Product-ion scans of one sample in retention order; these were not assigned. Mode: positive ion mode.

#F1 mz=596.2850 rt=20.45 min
mz,intensity
270.160,5
277.135,5
311.180,6
338.224,6
349.210,7
358.270,8
371.228,8
389.202,17
390.199,16
391.223,100
391.832,5
392.232,27
393.218,8
499.282,6
579.308,6
593.383,11
594.273,8
596.283,67

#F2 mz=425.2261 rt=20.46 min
mz,intensity
91.057,26
93.070,14
103.048,17
105.059,14
119.084,14
128.054,12
132.048,16
143.084,15
306.247,13
310.221,14
328.235,15
351.237,12
353.202,13
364.249,24
366.302,13
408.222,16
421.356,13
423.212,100

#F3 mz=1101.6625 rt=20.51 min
mz,intensity
102.052,7
342.266,16
343.254,4
370.260,40
371.255,13
512.304,4
516.308,3
541.356,4
550.366,4
551.327,100
552.326,31
553.323,6
555.287,3
573.299,4
596.307,4
610.264,4
647.924,5
1099.721,4

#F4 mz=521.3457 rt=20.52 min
mz,intensity
97.063,6
107.084,9
117.066,12
120.078,6
270.072,29
271.071,9
288.089,41
310.274,7
338.264,20
351.228,25
352.227,7
357.280,7
368.231,11
369.252,11
370.250,9
485.250,7
519.302,51
521.339,100

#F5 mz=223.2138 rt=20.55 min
mz,intensity
91.051,30
93.065,79
95.077,100
97.096,34
101.083,15
103.051,44
105.091,26
105.894,10
107.077,56
111.108,41
119.085,31
121.106,34
126.055,29
133.079,6

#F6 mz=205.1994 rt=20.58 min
mz,intensity
93.066,35
95.080,43
95.944,8
97.098,29
104.042,26
107.102,62
108.950,8
115.047,38
117.904,5
121.094,100
133.098,39
135.120,47
149.137,38
162.057,25
163.146,45

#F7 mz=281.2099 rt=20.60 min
mz,intensity
93.062,23
95.080,55
97.063,20
98.095,19
101.060,51
105.078,30
107.084,55
109.105,29
111.041,20
113.099,19
114.035,100
121.087,20
139.112,21
143.102,25
261.161,20
264.154,22
265.168,19
279.079,36

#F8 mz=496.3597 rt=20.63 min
mz,intensity
91.056,4
95.075,3
105.065,3
107.082,7
117.076,3
121.097,4
130.038,3
319.234,6
337.251,26
338.257,8
354.245,3
355.267,8
425.303,100
426.307,23
427.306,5
443.312,67
444.318,22
445.314,3

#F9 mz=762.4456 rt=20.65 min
mz,intensity
95.083,18
105.065,24
107.085,25
109.093,12
119.086,14
121.100,17
305.217,11
327.234,26
333.250,16
339.230,12
341.249,12
429.312,12
445.303,18
447.322,100
448.323,57
465.338,79
466.343,28
502.304,12

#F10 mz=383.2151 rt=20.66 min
mz,intensity
91.050,65
103.054,17
105.066,100
107.078,34
109.093,22
131.085,15
166.082,14
280.173,12
287.184,11
320.245,11
321.212,16
339.138,12
341.162,24
349.214,30
365.204,15
366.211,21
368.302,12
381.266,52

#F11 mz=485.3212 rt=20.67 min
mz,intensity
95.079,43
102.049,44
112.073,24
133.087,24
325.176,26
326.230,100
327.231,38
338.278,70
349.209,26
354.234,65
355.216,29
356.271,57
357.244,23
365.204,35
418.297,26
424.203,25
465.255,58
466.406,32

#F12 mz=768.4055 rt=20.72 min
mz,intensity
117.065,7
303.070,36
304.083,7
316.137,7
349.207,9
350.258,7
367.217,11
381.235,8
424.262,7
439.239,37
440.250,8
443.324,8
487.315,68
488.317,21
723.406,13
765.385,12
766.406,9
768.406,100

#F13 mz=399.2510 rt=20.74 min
mz,intensity
91.046,52
95.081,41
102.056,55
105.067,85
107.054,59
111.076,42
117.071,86
120.070,57
128.058,73
129.067,55
283.259,87
342.266,83
349.215,38
365.223,100
379.267,35
383.224,37
384.303,60
397.258,67

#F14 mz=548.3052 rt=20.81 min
mz,intensity
91.051,4
97.062,3
102.052,36
108.046,6
119.047,9
121.102,3
123.044,4
129.066,4
136.074,11
293.112,6
324.252,5
325.233,5
342.261,88
343.265,8
352.248,8
370.260,100
546.278,5
548.303,21

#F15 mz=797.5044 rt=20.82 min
mz,intensity
102.055,37
130.041,66
313.330,37
325.132,36
326.217,45
348.327,43
362.122,43
368.249,100
378.259,62
380.304,39
400.254,45
427.141,37
439.236,43
540.268,39
551.354,50
553.265,37
570.694,36
766.307,35

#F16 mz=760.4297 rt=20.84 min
mz,intensity
105.067,26
107.084,28
121.096,14
131.081,10
133.102,17
279.201,10
321.220,14
325.213,13
327.231,11
333.243,11
339.233,20
399.327,12
445.307,100
446.305,48
447.319,43
463.321,94
464.315,23
465.329,17

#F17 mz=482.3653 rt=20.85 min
mz,intensity
91.049,19
94.070,17
100.079,20
115.070,30
117.086,17
135.036,17
157.113,32
298.154,18
299.240,22
332.250,17
334.274,16
335.248,19
340.235,44
390.276,18
447.287,26
465.355,18
466.338,25
480.321,100

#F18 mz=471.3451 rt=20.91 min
mz,intensity
95.077,10
108.078,11
112.083,31
116.069,13
279.234,11
299.248,15
324.280,11
338.260,9
351.291,16
352.292,14
353.288,11
365.285,13
369.999,10
393.310,45
409.237,30
411.317,100
412.323,47
469.265,65

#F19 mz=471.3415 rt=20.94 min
mz,intensity
95.044,12
95.081,12
105.056,14
112.078,40
116.066,17
309.261,11
336.268,12
338.250,13
351.295,26
352.285,15
393.318,17
409.240,35
410.242,16
411.313,100
412.326,17
437.330,15
453.344,12
469.270,27

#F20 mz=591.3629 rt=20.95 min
mz,intensity
103.051,100
109.070,55
111.046,54
119.082,68
133.066,58
279.205,52
293.213,64
340.223,48
345.216,66
350.097,53
367.219,51
407.189,51
440.263,59
441.271,52
485.287,50
522.279,48
575.372,61
589.320,92

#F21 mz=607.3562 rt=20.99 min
mz,intensity
91.049,7
102.052,21
105.072,7
119.042,8
293.104,13
314.128,7
338.275,14
366.258,100
367.268,19
369.243,9
391.228,11
410.275,7
426.290,10
427.293,9
428.300,30
591.351,21
605.372,7
607.348,30

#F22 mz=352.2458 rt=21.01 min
mz,intensity
91.048,18
92.056,12
95.077,14
96.074,31
100.074,28
105.064,12
109.090,15
112.099,17
116.064,15
252.196,16
263.134,15
280.186,100
304.236,14
307.228,13
309.266,14
315.263,13
322.083,13
336.246,16

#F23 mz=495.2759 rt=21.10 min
mz,intensity
95.072,9
102.057,17
105.068,34
117.070,11
120.063,27
129.066,10
130.046,13
274.166,13
336.255,14
353.243,10
354.261,52
355.279,12
370.240,8
372.299,10
409.241,12
433.296,10
493.317,23
495.274,100

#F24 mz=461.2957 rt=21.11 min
mz,intensity
93.075,24
105.071,27
107.109,29
117.074,41
131.081,35
328.252,32
349.273,29
351.233,31
352.289,26
364.289,100
365.280,48
367.274,63
382.265,24
406.339,47
424.321,68
425.310,32
445.316,52
459.326,49

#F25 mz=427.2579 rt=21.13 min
mz,intensity
91.053,14
92.048,10
105.064,24
106.026,9
107.103,9
109.083,10
111.053,20
271.185,11
282.251,9
300.072,9
309.277,56
310.275,13
349.221,17
367.230,19
384.314,11
409.245,27
425.251,38
427.258,100

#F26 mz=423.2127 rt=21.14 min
mz,intensity
91.060,3
105.000,1
105.081,1
110.074,2
121.079,2
328.155,2
337.224,2
354.259,2
369.229,6
370.241,2
381.195,1
386.216,2
387.286,1
389.310,2
405.237,2
406.240,2
421.186,8
423.215,100

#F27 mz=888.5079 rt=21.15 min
mz,intensity
251.126,35
270.050,33
299.294,30
309.113,100
310.129,82
367.221,30
384.324,73
385.244,56
430.252,30
434.190,31
448.325,31
489.178,33
491.215,37
494.324,39
587.480,33
648.239,39
652.399,32
856.576,39

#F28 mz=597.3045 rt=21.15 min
mz,intensity
105.076,9
107.074,10
304.140,7
325.234,8
337.199,9
353.263,9
355.164,7
367.221,9
380.333,19
381.336,8
479.269,100
479.408,12
480.281,38
562.386,10
578.374,8
580.354,9
595.372,8
597.310,71

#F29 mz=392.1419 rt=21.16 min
mz,intensity
91.053,4
105.066,10
109.092,6
110.064,4
199.824,5
256.193,4
305.131,4
338.100,4
350.094,5
351.099,73
352.102,14
364.105,5
365.110,4
374.275,5
376.094,4
376.273,6
390.293,4
392.136,100

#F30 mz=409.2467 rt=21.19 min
mz,intensity
91.052,49
107.087,41
108.051,42
109.100,45
119.123,45
123.118,44
126.036,41
128.080,46
135.122,49
137.085,40
267.134,40
290.109,42
354.241,55
359.213,58
390.257,52
391.273,65
393.290,44
407.217,100

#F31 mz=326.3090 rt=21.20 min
mz,intensity
99.093,42
105.039,100
109.064,23
121.062,26
123.069,34
126.029,29
131.091,28
141.066,43
150.021,34
275.200,43
277.179,27
282.057,25
285.009,27
287.032,29
293.201,25
307.385,23
308.259,25
310.271,52

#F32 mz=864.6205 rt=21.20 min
mz,intensity
251.130,51
288.140,45
298.176,43
302.160,46
351.256,100
355.205,48
375.187,54
392.133,51
418.112,51
437.271,48
439.237,65
441.209,73
449.264,90
451.297,66
466.284,48
497.278,59
506.431,56
589.286,45

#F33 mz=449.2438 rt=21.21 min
mz,intensity
97.059,4
105.028,4
106.092,6
107.081,4
109.062,4
119.085,8
137.147,4
300.205,5
318.146,5
339.267,6
381.222,6
394.239,5
397.255,4
414.295,5
416.274,4
433.311,5
447.327,4
449.244,100

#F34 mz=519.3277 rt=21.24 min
mz,intensity
123.097,36
270.069,49
288.089,64
289.084,15
299.260,29
300.087,22
338.266,35
344.085,19
349.220,14
352.288,100
367.246,27
383.211,18
405.130,17
421.308,27
501.325,28
502.333,15
517.292,21
517.370,24

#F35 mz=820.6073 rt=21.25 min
mz,intensity
117.089,16
133.091,26
268.183,22
286.206,18
336.170,16
392.213,19
407.219,19
419.160,16
423.215,100
426.256,24
439.230,29
464.308,22
468.229,21
495.281,20
497.257,18
553.259,17
617.284,16
664.341,17

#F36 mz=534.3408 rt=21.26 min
mz,intensity
91.049,22
95.081,30
106.066,56
107.082,41
110.062,28
117.065,43
321.196,31
349.212,100
365.226,24
367.226,91
368.233,53
369.261,22
385.266,24
466.254,35
513.342,21
515.319,56
516.332,21
532.329,59

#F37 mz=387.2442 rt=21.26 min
mz,intensity
95.082,49
97.020,43
101.054,55
105.068,60
109.095,36
117.069,100
119.087,39
120.071,39
313.230,71
326.287,36
335.322,36
351.240,37
367.229,35
368.340,53
369.261,58
369.330,45
385.292,53
385.412,36

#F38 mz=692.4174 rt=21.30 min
mz,intensity
105.068,11
136.074,18
295.161,100
296.178,21
336.282,11
338.206,11
352.267,11
379.250,14
380.243,15
398.252,30
408.263,14
543.302,13
545.315,11
557.280,13
561.313,18
599.327,11
675.409,16
690.385,22

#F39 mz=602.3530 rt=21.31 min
mz,intensity
101.056,9
103.053,5
105.065,5
107.053,17
136.058,5
145.108,5
299.256,100
300.258,29
304.100,9
305.099,5
338.201,5
367.229,5
369.236,12
408.226,4
416.253,6
479.287,6
588.346,9
600.295,12

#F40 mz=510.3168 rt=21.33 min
mz,intensity
91.051,13
105.066,18
107.104,15
114.090,100
126.054,13
283.168,22
291.160,13
299.258,95
300.261,45
314.146,29
315.135,19
474.257,14
475.387,16
491.326,13
492.317,21
494.267,14
507.340,24
508.308,38

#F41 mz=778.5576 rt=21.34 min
mz,intensity
115.062,7
304.212,11
353.287,7
367.221,10
380.148,7
390.266,8
394.271,8
395.294,7
402.167,7
424.231,7
466.255,10
507.299,7
618.258,7
637.392,8
761.369,10
761.531,16
763.490,9
778.562,100

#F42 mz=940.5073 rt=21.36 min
mz,intensity
102.051,14
295.166,100
296.177,31
297.163,17
311.146,21
379.218,12
385.271,19
449.191,15
485.251,24
519.296,18
537.250,13
539.289,16
603.285,12
646.335,24
678.444,25
679.428,70
680.451,49
924.570,13

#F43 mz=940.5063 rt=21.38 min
mz,intensity
136.077,10
137.083,13
295.166,100
296.172,61
297.171,11
356.287,14
357.276,10
385.267,10
386.273,11
548.341,26
550.329,11
559.261,13
647.319,20
662.433,15
678.432,23
679.430,58
680.430,46
681.430,13

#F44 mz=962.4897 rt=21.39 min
mz,intensity
109.100,11
283.152,7
317.148,8
325.249,8
406.240,14
423.187,10
424.265,14
485.316,7
519.305,12
587.326,42
588.338,24
589.326,21
634.342,8
700.149,7
700.414,60
701.416,100
702.411,65
710.961,8

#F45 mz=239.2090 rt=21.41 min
mz,intensity
91.047,100
97.055,51
105.070,28
107.096,71
109.021,19
154.092,4

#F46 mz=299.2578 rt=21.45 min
mz,intensity
91.052,4
92.054,3
94.055,3
95.084,7
97.092,6
102.044,3
107.099,2
109.091,3
111.118,3
113.087,2
117.069,5
119.042,3
123.106,5
130.051,3
144.078,3
155.061,2
163.070,6
299.256,100

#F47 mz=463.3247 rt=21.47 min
mz,intensity
95.078,11
105.066,51
109.088,9
117.075,9
119.083,22
131.082,13
142.079,10
293.216,15
317.232,11
331.236,8
349.271,12
350.272,10
403.288,14
428.309,15
445.305,23
446.307,17
461.322,100
463.320,54

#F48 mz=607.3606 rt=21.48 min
mz,intensity
91.048,2
102.053,19
107.077,3
123.044,3
130.051,3
136.075,3
293.120,2
338.269,17
339.267,5
351.221,2
353.232,5
366.265,100
367.265,13
368.279,2
426.282,16
427.286,6
591.375,3
605.358,9

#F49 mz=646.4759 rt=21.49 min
mz,intensity
115.067,6
130.045,6
269.195,7
291.210,6
309.194,13
349.167,8
368.222,7
394.278,7
459.280,9
503.307,11
609.452,9
610.348,8
628.367,6
629.440,47
630.448,26
643.368,14
644.331,11
646.470,100

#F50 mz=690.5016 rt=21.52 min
mz,intensity
102.058,44
133.086,23
294.228,29
300.263,36
335.212,22
352.204,23
376.155,25
378.141,29
434.255,34
441.269,25
443.246,38
547.331,44
553.257,25
554.355,24
561.320,29
673.474,100
677.523,27
688.420,45

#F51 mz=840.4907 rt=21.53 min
mz,intensity
136.074,7
295.163,100
296.166,66
384.271,12
385.275,17
397.280,5
500.313,6
528.313,17
529.325,19
530.315,10
546.332,7
547.320,11
548.343,15
678.420,18
679.436,24
691.370,5
692.390,9
823.451,6

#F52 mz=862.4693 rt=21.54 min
mz,intensity
298.268,55
365.201,58
383.246,56
406.264,78
407.241,54
416.230,48
443.315,66
461.317,63
466.285,79
488.219,53
569.317,58
586.312,100
587.323,96
588.319,76
589.323,94
691.374,52
700.420,62
701.402,54

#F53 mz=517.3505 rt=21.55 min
mz,intensity
105.069,18
121.097,9
270.075,15
288.085,10
310.271,26
311.269,12
321.234,7
338.268,100
339.266,24
340.247,10
349.218,7
367.228,9
398.288,36
399.304,11
419.214,7
421.308,50
439.319,8
481.331,8

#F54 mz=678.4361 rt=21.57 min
mz,intensity
295.160,100
296.161,32
299.255,40
323.227,21
339.245,26
355.210,21
364.247,30
365.102,24
367.205,26
378.107,26
384.269,29
407.209,44
421.275,23
423.214,21
431.307,22
461.307,27
468.345,23
537.482,33

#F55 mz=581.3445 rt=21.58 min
mz,intensity
102.051,28
107.079,5
254.246,12
272.255,4
309.105,3
325.225,3
338.258,4
339.259,6
356.277,56
357.290,9
366.256,3
384.272,100
385.274,14
386.288,5
485.302,8
486.318,6
546.362,3
581.352,4

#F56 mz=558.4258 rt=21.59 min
mz,intensity
109.093,11
117.089,10
133.078,10
259.217,13
299.255,11
301.164,9
313.178,10
334.215,10
371.234,9
409.318,9
415.255,27
416.284,10
417.260,9
445.304,9
521.403,14
541.387,100
542.412,32
556.353,15

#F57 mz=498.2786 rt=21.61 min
mz,intensity
91.052,21
102.052,100
105.077,14
109.099,19
117.062,16
130.037,16
274.061,14
299.256,63
300.259,24
310.302,16
326.253,13
340.243,17
350.212,13
365.165,13
369.262,21
370.266,13
443.237,22
496.297,19

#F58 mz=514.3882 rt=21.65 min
mz,intensity
95.082,43
105.071,99
107.084,40
119.084,36
131.084,37
279.197,20
321.217,31
325.214,24
331.202,34
338.259,32
339.235,53
371.224,37
443.289,100
444.296,21
461.300,69
497.363,95
498.366,27
512.355,28

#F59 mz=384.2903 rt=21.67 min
mz,intensity
91.047,100
95.042,26
105.067,37
107.023,27
109.102,48
115.053,39
117.068,26
123.110,30
133.088,34
273.174,34
291.261,26
297.153,24
297.267,28
321.184,27
324.321,26
341.279,33
349.221,49
382.395,47

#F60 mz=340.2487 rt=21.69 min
mz,intensity
94.061,59
95.077,54
98.057,55
101.059,64
102.054,56
115.063,59
133.110,77
157.084,64
251.100,68
268.180,60
278.177,59
282.234,100
292.221,64
294.138,65
296.317,77
321.263,86
327.043,67
338.718,59

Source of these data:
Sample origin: Bacillus velezensis
Mass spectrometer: micrOTOF-Q II
Sample: insecticidal activity class: C; material: bacterial culture extract; method: C18 reverse phase, ESI positive, micrOTOF-Q II; medium: A1 liquid medium; extract: ethyl acetate
Project: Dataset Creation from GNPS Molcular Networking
